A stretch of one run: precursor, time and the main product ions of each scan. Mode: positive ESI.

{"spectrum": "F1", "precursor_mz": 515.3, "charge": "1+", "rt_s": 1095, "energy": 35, "m_z": [175.2,225.1,242.1,257.2,274.2,341.1,480.4,481.4,497.5,498.4], "abundance": [51,15,47,73,21,21,52,67,38,100]}

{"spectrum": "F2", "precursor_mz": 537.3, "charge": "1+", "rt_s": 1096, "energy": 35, "m_z": [381.3,476.5,477.4,519.3,520.3], "abundance": [22,4,42,100,4]}

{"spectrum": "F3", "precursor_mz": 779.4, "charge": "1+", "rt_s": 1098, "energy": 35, "m_z": [321.1,338.3,442.3,517.3,560.3,578.4,744.4,760.4,761.4,762.4], "abundance": [10,100,13,12,15,16,29,12,53,85]}

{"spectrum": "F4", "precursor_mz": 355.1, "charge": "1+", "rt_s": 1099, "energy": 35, "m_z": [240.9,267.0,284.9,336.3,337.1,339.2], "abundance": [2,100,14,4,6,4]}

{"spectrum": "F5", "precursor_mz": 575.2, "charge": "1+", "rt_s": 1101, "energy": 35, "m_z": [445.5,446.3,447.3,461.2,515.3,556.4,557.4,558.5,565.6,566.7], "abundance": [9,22,5,100,7,6,13,7,3,4]}

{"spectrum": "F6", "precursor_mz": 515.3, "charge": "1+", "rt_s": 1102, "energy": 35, "m_z": [175.1,225.1,242.1,257.1,274.2,341.1,480.3,481.3,497.4,498.4], "abundance": [47,12,43,63,18,21,41,59,30,100]}

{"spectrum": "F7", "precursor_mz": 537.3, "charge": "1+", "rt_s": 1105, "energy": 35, "m_z": [381.3,477.3,478.3,519.3,520.3], "abundance": [22,45,2,100,5]}

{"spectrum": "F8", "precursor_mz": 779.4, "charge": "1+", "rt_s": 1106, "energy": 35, "m_z": [321.2,338.2,560.2,578.3,735.4,744.5,749.8,760.5,761.4,762.4], "abundance": [16,100,15,13,11,20,12,20,55,88]}

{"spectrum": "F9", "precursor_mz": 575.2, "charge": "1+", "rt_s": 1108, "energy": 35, "m_z": [445.4,446.3,447.2,461.2,515.3,556.4,557.3,558.6,565.6,566.6], "abundance": [5,17,3,100,8,4,14,5,4,4]}

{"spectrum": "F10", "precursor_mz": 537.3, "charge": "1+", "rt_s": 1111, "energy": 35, "m_z": [381.2,476.4,477.3,478.3,519.4,520.3,528.4], "abundance": [21,4,41,2,100,5,2]}

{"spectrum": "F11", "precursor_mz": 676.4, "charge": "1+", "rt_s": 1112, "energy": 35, "m_z": [258.1,270.0,276.2,288.0,389.3,401.1,502.4,512.4,530.2,658.4], "abundance": [45,46,41,31,61,32,63,35,47,100]}

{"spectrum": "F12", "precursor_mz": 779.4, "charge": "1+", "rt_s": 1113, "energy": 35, "m_z": [338.2,560.3,665.2,735.5,744.4,745.6,749.7,760.5,761.4,762.4], "abundance": [100,17,15,15,28,14,27,27,66,85]}

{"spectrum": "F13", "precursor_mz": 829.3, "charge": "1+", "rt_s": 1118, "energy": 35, "m_z": [232.1,424.2,442.1,555.3,572.4,589.4,603.3,810.7,811.5,812.4], "abundance": [27,37,52,56,29,100,49,20,99,96]}

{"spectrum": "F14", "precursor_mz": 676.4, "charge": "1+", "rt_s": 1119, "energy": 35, "m_z": [258.2,270.2,276.1,288.0,389.3,401.2,502.3,512.3,530.4,658.5], "abundance": [44,35,41,26,44,25,49,35,33,100]}

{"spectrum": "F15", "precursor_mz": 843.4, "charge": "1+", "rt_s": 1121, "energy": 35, "m_z": [369.2,728.5,729.3,782.5,799.4,807.5,809.5,824.6,825.5,826.4], "abundance": [11,20,15,11,12,11,12,47,100,62]}

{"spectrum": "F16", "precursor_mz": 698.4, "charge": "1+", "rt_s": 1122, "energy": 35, "m_z": [395.3,423.3,441.3,524.4,552.5,570.3,662.4,668.4,679.4,680.4], "abundance": [2,2,2,2,6,100,2,4,4,12]}

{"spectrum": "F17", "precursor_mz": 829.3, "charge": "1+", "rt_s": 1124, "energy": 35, "m_z": [232.2,424.1,442.1,555.4,572.3,589.3,603.4,810.8,811.4,812.4], "abundance": [20,37,48,43,19,78,56,22,73,100]}

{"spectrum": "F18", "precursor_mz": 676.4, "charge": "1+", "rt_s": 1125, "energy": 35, "m_z": [258.1,270.1,276.2,287.9,389.3,401.2,502.4,512.4,658.4,659.3], "abundance": [41,35,35,27,47,26,47,32,100,25]}

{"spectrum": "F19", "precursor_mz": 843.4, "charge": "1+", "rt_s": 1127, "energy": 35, "m_z": [497.2,589.3,612.4,728.2,729.1,806.7,812.2,824.5,825.5,826.5], "abundance": [11,11,13,11,31,11,15,34,100,75]}

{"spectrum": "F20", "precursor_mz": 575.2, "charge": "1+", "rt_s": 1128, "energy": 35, "m_z": [445.4,446.3,461.3,515.3,544.0,556.4,557.4,558.5,565.7,566.6], "abundance": [3,9,100,5,2,7,11,3,5,3]}

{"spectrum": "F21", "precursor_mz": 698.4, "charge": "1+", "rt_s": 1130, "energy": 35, "m_z": [395.2,423.3,540.3,552.4,570.3,668.5,679.6,680.4,681.4,688.6], "abundance": [2,3,3,10,100,3,3,14,2,3]}

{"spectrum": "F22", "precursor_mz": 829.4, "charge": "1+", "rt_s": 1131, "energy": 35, "m_z": [232.2,424.2,442.1,555.2,572.5,589.3,603.6,810.5,811.4,812.4], "abundance": [18,55,76,77,22,80,53,21,96,100]}

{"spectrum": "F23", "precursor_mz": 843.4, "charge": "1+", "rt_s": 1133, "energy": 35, "m_z": [728.2,769.4,778.5,807.5,811.7,812.5,824.6,825.5,826.4,833.4], "abundance": [16,29,23,18,31,21,44,100,76,22]}

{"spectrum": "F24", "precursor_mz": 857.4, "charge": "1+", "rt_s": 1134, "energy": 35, "m_z": [572.4,626.2,729.3,743.2,797.4,813.5,821.3,838.7,839.6,840.4], "abundance": [13,14,61,13,16,22,13,66,100,82]}

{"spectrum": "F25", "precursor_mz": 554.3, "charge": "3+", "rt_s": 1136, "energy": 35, "m_z": [454.0,494.1,504.5,516.8,522.1,536.4,537.4,544.8,545.6,782.8], "abundance": [63,59,35,39,45,100,58,61,57,32]}

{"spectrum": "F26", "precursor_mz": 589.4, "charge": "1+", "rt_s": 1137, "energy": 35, "m_z": [358.2,475.1,545.4,553.2,554.5,570.8,571.5,572.4,579.5,580.2], "abundance": [17,25,66,34,14,41,100,58,25,36]}

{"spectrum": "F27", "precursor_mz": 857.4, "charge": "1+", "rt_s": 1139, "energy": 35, "m_z": [609.2,728.7,729.4,742.6,743.3,821.2,822.2,838.6,839.6,840.4], "abundance": [15,16,58,14,15,16,15,59,100,81]}

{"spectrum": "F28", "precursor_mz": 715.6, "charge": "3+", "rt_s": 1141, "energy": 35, "m_z": [588.5,653.0,688.3,697.7,698.5,704.2,823.4,952.4,991.2,1000.6], "abundance": [99,66,56,65,77,88,88,100,57,57]}

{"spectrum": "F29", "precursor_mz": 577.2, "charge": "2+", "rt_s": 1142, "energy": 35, "m_z": [331.3,462.3,463.5,558.4,559.2,560.0,567.1,568.3,787.3,805.4], "abundance": [12,31,21,12,23,28,11,100,7,12]}

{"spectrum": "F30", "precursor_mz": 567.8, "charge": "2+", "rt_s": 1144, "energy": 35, "m_z": [527.1,535.8,536.4,549.2,550.2,551.3,558.7,559.5,791.5,1006.6], "abundance": [17,97,59,52,100,15,64,55,38,37]}

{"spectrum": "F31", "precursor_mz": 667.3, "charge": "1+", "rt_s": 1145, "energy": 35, "m_z": [488.0,553.2,631.4,632.5,640.4,648.5,649.5,650.5,657.6,658.4], "abundance": [6,100,6,6,5,29,39,7,9,8]}

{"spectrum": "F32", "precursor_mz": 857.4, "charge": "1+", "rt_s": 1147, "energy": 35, "m_z": [609.2,729.3,743.1,797.4,821.3,822.5,838.0,838.8,839.6,840.6], "abundance": [10,46,15,12,12,10,18,33,100,55]}

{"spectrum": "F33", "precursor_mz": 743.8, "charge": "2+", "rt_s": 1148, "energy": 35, "m_z": [421.1,629.1,681.4,725.5,726.5,727.5,734.8,937.4,1066.5,1197.5], "abundance": [30,100,32,91,71,27,30,30,35,36]}

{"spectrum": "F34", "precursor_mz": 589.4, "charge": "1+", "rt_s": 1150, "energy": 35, "m_z": [474.9,545.4,553.3,557.9,570.7,571.5,572.4,579.0,580.1,581.1], "abundance": [25,50,22,15,29,100,55,10,43,11]}

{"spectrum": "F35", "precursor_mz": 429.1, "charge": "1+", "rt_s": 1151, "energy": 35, "m_z": [293.1,318.8,341.0,357.8,358.6,410.0,411.0,411.9,419.4,420.5], "abundance": [4,6,100,5,9,5,11,5,8,5]}

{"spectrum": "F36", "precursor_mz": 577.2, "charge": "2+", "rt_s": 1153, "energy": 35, "m_z": [462.3,463.3,513.4,514.4,558.5,559.5,567.6,568.4,638.3,639.3], "abundance": [40,19,20,15,23,52,81,100,13,17]}

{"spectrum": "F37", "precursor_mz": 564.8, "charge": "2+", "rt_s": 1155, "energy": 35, "m_z": [246.1,354.1,483.1,513.4,547.1,598.2,628.4,757.5,814.4,865.3], "abundance": [17,12,25,100,30,21,90,12,28,13]}

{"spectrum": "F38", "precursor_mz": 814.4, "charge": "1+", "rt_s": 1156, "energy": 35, "m_z": [496.3,513.4,628.4,796.5], "abundance": [2,100,3,2]}

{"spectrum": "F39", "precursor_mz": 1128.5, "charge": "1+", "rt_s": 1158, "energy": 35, "m_z": [513.4,628.3,999.6,1110.5,1111.6], "abundance": [100,2,5,79,3]}

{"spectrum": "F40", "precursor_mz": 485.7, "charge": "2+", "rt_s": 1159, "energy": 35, "m_z": [214.1,454.0,467.3,468.1,476.6,547.3,615.0,676.5,677.5,823.4], "abundance": [40,44,15,14,36,14,13,100,15,12]}

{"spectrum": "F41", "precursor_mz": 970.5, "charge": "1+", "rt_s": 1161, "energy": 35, "m_z": [742.4,760.3,806.4,906.5,952.5], "abundance": [4,2,4,100,7]}

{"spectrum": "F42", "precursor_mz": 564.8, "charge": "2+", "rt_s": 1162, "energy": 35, "m_z": [246.2,483.1,513.4,546.8,598.2,628.4,757.5,814.4,865.3,885.6], "abundance": [18,26,100,26,22,94,13,28,14,13]}

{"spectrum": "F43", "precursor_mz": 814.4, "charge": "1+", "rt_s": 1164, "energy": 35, "m_z": [513.4,628.4,796.4,797.5], "abundance": [100,4,5,2]}

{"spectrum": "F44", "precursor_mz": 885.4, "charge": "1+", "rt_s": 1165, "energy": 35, "m_z": [496.4,513.3,628.5,866.4,867.4,868.6], "abundance": [3,100,3,6,9,3]}

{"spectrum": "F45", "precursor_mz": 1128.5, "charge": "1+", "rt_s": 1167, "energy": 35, "m_z": [513.3,628.5,999.6,1110.5,1111.6], "abundance": [100,3,5,91,5]}

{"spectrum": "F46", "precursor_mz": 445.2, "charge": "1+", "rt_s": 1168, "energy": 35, "m_z": [151.1,204.1,317.2,410.2,426.4,427.3,428.2,429.1,435.6,436.4], "abundance": [6,5,100,2,3,16,10,5,5,9]}

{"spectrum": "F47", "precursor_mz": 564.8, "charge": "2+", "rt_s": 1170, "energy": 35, "m_z": [246.2,354.0,483.1,513.3,547.1,598.2,628.4,757.6,814.4,885.5], "abundance": [17,14,26,100,31,19,93,12,26,14]}

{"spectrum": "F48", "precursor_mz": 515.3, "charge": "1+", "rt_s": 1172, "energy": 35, "m_z": [175.1,242.2,257.1,480.3,481.3,482.9,496.5,497.4,498.4,505.5], "abundance": [54,43,71,50,58,37,26,60,100,22]}

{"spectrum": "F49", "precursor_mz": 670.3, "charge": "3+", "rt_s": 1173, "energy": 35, "m_z": [602.9,603.5,643.3,651.5,652.5,658.7,724.9,787.4,826.9,891.5], "abundance": [100,11,19,19,23,17,14,42,20,20]}

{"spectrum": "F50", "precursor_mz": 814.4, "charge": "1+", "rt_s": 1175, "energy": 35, "m_z": [513.4,628.4,668.3,749.4,795.8,796.5,797.4], "abundance": [100,4,2,3,4,7,2]}

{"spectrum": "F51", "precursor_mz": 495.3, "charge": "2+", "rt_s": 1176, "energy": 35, "m_z": [175.0,387.4,444.4,476.5,477.4,485.6,486.5,643.4,756.6,815.5], "abundance": [14,100,15,18,29,21,46,23,15,20]}

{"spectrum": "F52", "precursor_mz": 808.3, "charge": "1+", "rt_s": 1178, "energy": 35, "m_z": [299.1,319.3,327.1,464.3,482.3,605.3,743.5,744.5,789.7,790.5], "abundance": [63,30,46,29,90,51,66,26,22,100]}

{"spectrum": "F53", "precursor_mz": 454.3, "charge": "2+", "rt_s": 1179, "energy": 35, "m_z": [147.0,373.2,436.5,445.9,616.5,744.4,761.4,762.4,779.5,780.5], "abundance": [2,3,3,100,6,2,10,3,32,6]}

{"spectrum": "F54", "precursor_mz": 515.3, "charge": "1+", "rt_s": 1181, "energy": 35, "m_z": [175.1,242.0,257.2,341.2,480.4,481.3,482.9,496.5,497.4,498.4], "abundance": [51,39,56,21,44,62,38,24,62,100]}

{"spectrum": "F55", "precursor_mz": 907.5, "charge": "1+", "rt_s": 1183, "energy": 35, "m_z": [631.4,648.3,743.4,744.6,761.4,779.5,855.4,888.9,889.6,890.5], "abundance": [25,40,30,21,95,76,27,30,100,39]}

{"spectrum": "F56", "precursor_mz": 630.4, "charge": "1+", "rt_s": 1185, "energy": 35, "m_z": [228.0,341.2,386.2,595.4,596.5,613.3], "abundance": [3,4,6,4,2,100]}

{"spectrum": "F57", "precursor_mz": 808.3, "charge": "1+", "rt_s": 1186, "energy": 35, "m_z": [299.1,319.2,327.1,464.2,482.3,605.2,743.5,744.4,789.8,790.4], "abundance": [59,38,43,32,99,56,85,32,36,100]}

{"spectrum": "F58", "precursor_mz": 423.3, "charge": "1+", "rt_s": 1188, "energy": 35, "m_z": [129.1,130.1,147.1,249.2,260.2,277.0,388.5,405.1,413.8,414.9], "abundance": [26,38,100,62,30,36,18,51,16,24]}

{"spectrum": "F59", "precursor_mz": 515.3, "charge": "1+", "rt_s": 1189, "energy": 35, "m_z": [175.1,242.0,257.2,341.2,480.4,481.4,483.0,496.4,497.4,498.4], "abundance": [49,39,56,18,42,62,24,22,51,100]}

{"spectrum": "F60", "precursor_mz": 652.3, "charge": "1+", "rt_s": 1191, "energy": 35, "m_z": [478.3,592.3,616.4,617.4,634.4], "abundance": [15,2,4,2,100]}

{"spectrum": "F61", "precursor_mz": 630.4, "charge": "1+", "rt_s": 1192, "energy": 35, "m_z": [228.0,341.2,386.2,595.4,596.4,613.3], "abundance": [2,4,7,4,2,100]}

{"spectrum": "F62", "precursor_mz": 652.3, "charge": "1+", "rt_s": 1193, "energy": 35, "m_z": [478.3,574.4,592.3,616.4,617.4,634.4,635.3], "abundance": [15,2,3,4,2,100,2]}

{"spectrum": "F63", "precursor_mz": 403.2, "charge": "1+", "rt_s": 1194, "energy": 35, "m_z": [157.0,158.0,175.1,273.1,324.2,367.2,368.2,384.2,385.2,386.3], "abundance": [3,6,100,3,35,5,6,6,15,16]}

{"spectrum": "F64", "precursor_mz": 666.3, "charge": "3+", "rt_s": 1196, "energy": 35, "m_z": [487.8,596.8,639.1,648.5,649.4,654.5,787.5,820.9,885.5,1005.4], "abundance": [100,39,21,71,35,93,30,17,21,27]}

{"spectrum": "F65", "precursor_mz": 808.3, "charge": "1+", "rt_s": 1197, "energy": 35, "m_z": [299.1,319.3,327.1,464.3,482.2,605.3,634.4,743.5,744.4,790.4], "abundance": [44,33,35,23,68,40,18,44,20,100]}

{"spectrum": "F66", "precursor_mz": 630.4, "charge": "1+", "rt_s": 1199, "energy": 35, "m_z": [228.0,341.2,386.2,595.4,596.5,613.3], "abundance": [2,4,7,4,2,100]}

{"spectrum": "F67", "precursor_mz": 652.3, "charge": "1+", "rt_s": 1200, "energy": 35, "m_z": [249.1,277.0,358.2,478.3,574.4,616.4,617.4,633.7,634.5,635.4], "abundance": [2,4,3,14,2,5,4,17,100,4]}

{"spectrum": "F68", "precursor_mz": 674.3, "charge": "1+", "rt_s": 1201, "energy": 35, "m_z": [499.5,500.4,517.3,613.4,614.4,639.4,654.4,655.5,656.4,657.3], "abundance": [10,35,30,15,12,12,75,57,100,12]}

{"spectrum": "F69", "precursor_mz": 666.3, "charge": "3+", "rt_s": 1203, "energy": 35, "m_z": [487.9,596.9,639.0,648.3,649.1,654.6,787.4,821.0,885.7,1005.4], "abundance": [100,13,19,10,12,49,15,13,19,37]}

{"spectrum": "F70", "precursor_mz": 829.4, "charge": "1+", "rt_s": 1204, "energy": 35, "m_z": [313.1,388.3,424.1,442.1,555.3,589.4,603.4,810.8,811.6,812.5], "abundance": [21,13,80,98,100,18,81,36,53,65]}

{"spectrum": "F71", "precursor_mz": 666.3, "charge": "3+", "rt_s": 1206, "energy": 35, "m_z": [387.2,487.8,596.8,647.3,648.5,649.5,654.4,656.6,885.4,1005.5], "abundance": [19,83,17,25,100,37,74,15,26,38]}

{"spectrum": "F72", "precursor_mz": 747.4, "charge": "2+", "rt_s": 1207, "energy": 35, "m_z": [545.4,617.4,618.4,640.0,674.4,728.6,729.7,738.7,858.6,986.7], "abundance": [57,69,83,100,67,43,46,43,56,45]}

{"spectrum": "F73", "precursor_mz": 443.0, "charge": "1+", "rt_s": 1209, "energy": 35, "m_z": [200.1,265.0,266.0,323.1,336.2,424.2,425.2,426.1,433.1,433.9], "abundance": [37,28,100,17,14,33,40,61,12,15]}

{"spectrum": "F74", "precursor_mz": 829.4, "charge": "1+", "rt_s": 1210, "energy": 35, "m_z": [313.1,388.4,424.2,442.2,555.4,589.3,603.4,810.9,811.7,812.6], "abundance": [28,15,80,90,91,22,100,43,70,52]}

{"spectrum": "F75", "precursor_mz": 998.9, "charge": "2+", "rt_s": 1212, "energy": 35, "m_z": [603.4,958.0,958.7,967.0,974.6,975.7,980.6,981.4,982.3,1192.7], "abundance": [18,42,85,15,75,22,42,100,24,21]}

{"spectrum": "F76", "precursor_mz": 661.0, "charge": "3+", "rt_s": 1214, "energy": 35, "m_z": [580.0,588.8,589.5,634.0,649.5,787.4,788.4,805.3,812.9,877.7], "abundance": [100,74,34,43,55,41,22,17,15,32]}

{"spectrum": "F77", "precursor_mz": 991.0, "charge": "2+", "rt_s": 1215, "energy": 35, "m_z": [603.4,787.3,805.4,813.0,926.6,950.4,958.9,973.5,1158.7,1176.7], "abundance": [13,12,13,12,19,100,12,63,30,36]}

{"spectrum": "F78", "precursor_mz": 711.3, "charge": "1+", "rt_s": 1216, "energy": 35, "m_z": [333.2,379.2,443.4,444.4,531.4,537.2,565.3,693.5,694.4,702.1], "abundance": [33,15,18,16,100,11,30,49,38,24]}

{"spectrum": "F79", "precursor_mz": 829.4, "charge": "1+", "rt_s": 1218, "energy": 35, "m_z": [313.0,388.3,424.1,442.1,555.2,603.4,794.5,810.7,811.5,812.5], "abundance": [9,8,35,46,47,37,8,12,59,100]}

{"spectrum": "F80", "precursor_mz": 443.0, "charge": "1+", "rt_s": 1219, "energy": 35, "m_z": [200.1,265.0,266.0,323.0,336.1,411.3,424.3,425.2,426.2,434.0], "abundance": [36,29,100,16,13,42,36,39,44,15]}

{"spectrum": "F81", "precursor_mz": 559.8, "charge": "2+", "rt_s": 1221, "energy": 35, "m_z": [519.5,528.0,550.9,551.5,711.5,775.5,776.6,926.6,990.6,991.7], "abundance": [9,100,12,14,9,26,9,10,23,10]}

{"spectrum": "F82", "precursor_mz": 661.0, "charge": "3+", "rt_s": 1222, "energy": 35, "m_z": [487.9,579.9,588.9,633.8,642.4,643.4,649.4,787.3,813.0,877.5], "abundance": [17,100,100,46,24,39,66,55,34,32]}

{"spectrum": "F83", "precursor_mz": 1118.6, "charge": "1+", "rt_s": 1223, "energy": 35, "m_z": [1054.7], "abundance": [100]}

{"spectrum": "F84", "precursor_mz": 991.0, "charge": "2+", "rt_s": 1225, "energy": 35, "m_z": [603.5,813.0,926.5,927.5,950.4,959.0,972.4,973.4,1158.6,1176.8], "abundance": [3,3,100,17,20,2,3,13,5,4]}

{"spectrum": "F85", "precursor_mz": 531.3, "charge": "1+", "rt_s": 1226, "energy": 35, "m_z": [159.1,175.1,229.2,284.1,327.2,344.2,361.2,496.3,513.5,514.4], "abundance": [13,30,12,10,24,72,14,66,37,100]}

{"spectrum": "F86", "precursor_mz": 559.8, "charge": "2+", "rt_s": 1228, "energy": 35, "m_z": [519.6,528.0,550.9,551.5,711.5,775.5,776.5,926.6,990.6,991.6], "abundance": [8,100,13,15,9,25,8,10,21,8]}

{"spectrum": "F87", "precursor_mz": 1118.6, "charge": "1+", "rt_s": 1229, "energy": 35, "m_z": [1054.7], "abundance": [100]}

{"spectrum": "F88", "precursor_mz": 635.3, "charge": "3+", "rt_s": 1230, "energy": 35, "m_z": [226.1,542.0,554.5,591.4,617.4,623.7,665.2,782.6,806.5,831.3], "abundance": [6,6,77,7,6,28,6,10,8,100]}

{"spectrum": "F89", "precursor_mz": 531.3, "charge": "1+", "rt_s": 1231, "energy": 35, "m_z": [159.1,175.1,229.1,299.2,327.2,344.1,361.2,496.3,513.4,514.3], "abundance": [14,25,14,9,24,69,11,64,35,100]}

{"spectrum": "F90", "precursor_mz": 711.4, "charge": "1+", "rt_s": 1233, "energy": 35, "m_z": [333.2,443.3,444.3,531.4,537.3,565.2,676.4,692.5,693.5,694.6], "abundance": [12,7,7,100,9,13,9,15,59,35]}

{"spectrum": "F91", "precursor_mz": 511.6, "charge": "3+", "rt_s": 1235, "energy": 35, "m_z": [383.8,430.2,479.5,500.0,501.3,552.6,629.4,670.2,694.2,718.7], "abundance": [20,28,69,21,24,25,24,37,21,100]}

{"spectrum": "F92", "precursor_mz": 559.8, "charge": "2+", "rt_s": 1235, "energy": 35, "m_z": [443.5,519.2,528.0,551.1,711.5,775.4,776.5,926.6,990.5,991.6], "abundance": [6,12,100,25,9,26,8,9,22,8]}

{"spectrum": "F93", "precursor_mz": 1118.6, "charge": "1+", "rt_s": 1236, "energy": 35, "m_z": [1054.6,1100.7], "abundance": [100,3]}

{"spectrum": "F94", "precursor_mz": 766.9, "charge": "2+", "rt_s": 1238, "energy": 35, "m_z": [430.3,501.3,693.8,718.6,748.3,749.3,954.5,1053.6,1103.7,1104.7], "abundance": [80,29,32,35,26,35,32,25,100,26]}

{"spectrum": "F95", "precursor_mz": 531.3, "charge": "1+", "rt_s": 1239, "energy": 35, "m_z": [175.1,327.2,344.2,495.8,496.4,512.7,513.6,514.4,521.8,522.5], "abundance": [24,21,59,13,53,13,35,100,44,20]}

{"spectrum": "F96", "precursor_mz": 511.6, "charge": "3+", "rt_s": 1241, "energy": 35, "m_z": [383.8,430.2,479.6,501.5,552.5,629.4,670.1,694.1,718.4,719.1], "abundance": [29,35,100,28,30,30,49,32,79,52]}

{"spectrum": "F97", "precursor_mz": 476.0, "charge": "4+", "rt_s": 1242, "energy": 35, "m_z": [362.2,427.7,462.7,463.3,467.3,516.0,553.0,558.9,581.1,628.9], "abundance": [15,15,11,9,100,17,11,10,22,79]}

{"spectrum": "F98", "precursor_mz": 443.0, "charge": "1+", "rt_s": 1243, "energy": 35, "m_z": [200.0,231.9,265.0,266.0,323.0,336.1,411.3,424.3,425.2,426.1], "abundance": [39,10,29,100,16,16,16,36,35,45]}

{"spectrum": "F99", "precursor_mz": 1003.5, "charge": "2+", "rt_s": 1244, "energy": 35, "m_z": [942.4,951.0,951.7,961.9,962.7,976.4,977.2,984.8,985.4,986.3], "abundance": [24,100,5,5,8,2,3,2,16,10]}

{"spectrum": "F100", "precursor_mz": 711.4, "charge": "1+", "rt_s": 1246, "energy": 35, "m_z": [333.2,443.4,444.4,531.4,565.5,651.6,676.4,692.4,693.4,694.4], "abundance": [17,10,10,100,12,8,11,15,62,41]}

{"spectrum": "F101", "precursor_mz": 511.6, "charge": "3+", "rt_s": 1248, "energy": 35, "m_z": [430.2,479.5,501.3,552.6,577.1,629.4,670.1,694.2,718.4,719.1], "abundance": [35,100,35,35,26,39,50,29,93,57]}

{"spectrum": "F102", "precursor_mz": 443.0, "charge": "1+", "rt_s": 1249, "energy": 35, "m_z": [200.0,231.9,264.9,265.9,323.0,336.1,411.3,424.2,425.1,426.1], "abundance": [35,10,29,100,15,11,10,26,25,48]}

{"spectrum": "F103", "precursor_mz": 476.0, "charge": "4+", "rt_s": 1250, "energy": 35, "m_z": [362.1,427.8,440.2,457.3,458.1,459.1,463.0,467.3,581.1,629.0], "abundance": [16,19,16,47,79,19,16,100,22,78]}

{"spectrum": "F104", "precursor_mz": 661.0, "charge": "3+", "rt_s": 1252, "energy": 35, "m_z": [580.1,589.1,633.8,642.3,643.4,644.4,649.2,787.4,788.3,877.7], "abundance": [100,81,30,46,66,24,55,46,21,34]}

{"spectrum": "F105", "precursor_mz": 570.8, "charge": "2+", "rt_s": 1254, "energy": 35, "m_z": [333.2,334.2,456.6,539.1,544.3,552.4,553.3,561.0,562.0,782.4], "abundance": [6,4,9,30,4,10,4,100,10,6]}

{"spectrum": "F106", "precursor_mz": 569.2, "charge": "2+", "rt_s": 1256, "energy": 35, "m_z": [333.2,455.8,528.7,544.2,551.7,560.4,577.3,781.3,787.4,910.4], "abundance": [14,11,6,6,12,100,6,12,12,6]}

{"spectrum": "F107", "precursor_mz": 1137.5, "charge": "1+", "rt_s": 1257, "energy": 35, "m_z": [781.3,787.4,805.3,1055.6,1056.6,1073.7,1118.8,1119.5,1120.5], "abundance": [2,2,2,7,20,8,2,40,100]}

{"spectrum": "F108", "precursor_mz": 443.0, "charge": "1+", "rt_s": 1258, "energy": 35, "m_z": [156.0,200.0,232.0,265.0,266.0,323.1,336.1,424.3,425.3,426.1], "abundance": [7,37,9,31,100,16,12,25,28,44]}

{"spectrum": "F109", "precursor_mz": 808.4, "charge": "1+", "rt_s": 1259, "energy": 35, "m_z": [299.2,319.2,327.0,464.2,482.3,605.3,674.4,743.5,789.5,790.4], "abundance": [48,32,35,23,66,39,22,37,39,100]}

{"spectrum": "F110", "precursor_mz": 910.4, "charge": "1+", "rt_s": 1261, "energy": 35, "m_z": [333.2,560.2,764.2,781.4,828.4,846.4,873.5,874.5,891.7,892.4], "abundance": [12,7,6,9,47,76,4,6,16,100]}

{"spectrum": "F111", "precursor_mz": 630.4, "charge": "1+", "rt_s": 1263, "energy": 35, "m_z": [200.1,228.0,341.2,386.3,595.4,596.4,611.5,612.5,613.4,621.1], "abundance": [2,3,4,7,5,2,3,11,100,4]}

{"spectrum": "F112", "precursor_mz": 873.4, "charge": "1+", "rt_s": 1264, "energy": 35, "m_z": [418.2,612.4,712.5,723.5,740.5,758.4,838.5,839.5,855.5,856.5], "abundance": [25,19,8,6,20,14,4,4,13,100]}

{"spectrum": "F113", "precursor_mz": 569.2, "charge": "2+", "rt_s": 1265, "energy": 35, "m_z": [333.2,455.7,528.7,544.2,551.6,560.3,560.9,781.4,787.4,910.4], "abundance": [16,10,7,6,13,100,8,12,13,6]}

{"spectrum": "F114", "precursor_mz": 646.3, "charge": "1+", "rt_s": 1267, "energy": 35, "m_z": [285.2,384.7,385.3,401.3,417.7,418.3,513.3,531.3,628.4,629.4], "abundance": [15,14,38,17,14,100,45,32,26,16]}

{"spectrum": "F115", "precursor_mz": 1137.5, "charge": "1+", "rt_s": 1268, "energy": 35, "m_z": [781.4,787.3,805.4,1055.7,1056.6,1073.7,1101.6,1118.7,1119.6,1120.5], "abundance": [2,3,2,10,17,9,3,3,44,100]}

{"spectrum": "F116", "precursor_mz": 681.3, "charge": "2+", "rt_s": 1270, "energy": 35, "m_z": [291.2,419.3,518.3,567.4,631.5,663.6,847.5,925.4,961.6,1133.5], "abundance": [21,37,25,21,22,100,30,33,29,25]}

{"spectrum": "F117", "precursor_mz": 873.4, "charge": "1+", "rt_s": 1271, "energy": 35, "m_z": [418.3,612.4,712.5,723.5,740.5,758.5,838.5,839.5,855.7,856.6], "abundance": [24,18,8,6,23,11,5,4,17,100]}

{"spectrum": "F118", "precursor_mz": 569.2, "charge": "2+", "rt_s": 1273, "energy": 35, "m_z": [333.2,455.6,528.7,544.2,551.5,560.3,560.9,781.4,787.3,910.4], "abundance": [14,10,5,6,14,100,8,11,10,6]}

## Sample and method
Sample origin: Homo sapiens
Mass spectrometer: Thermo LTQ XL
This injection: fraction: gel slice E; method: gel loaded with 2ug_Protein; material: sweat; treatment: exercise on treadmill; chromatography: Reversed phase; Easy-Spray PepMap 50µm x 150µm, 100Å, 2µm
Project: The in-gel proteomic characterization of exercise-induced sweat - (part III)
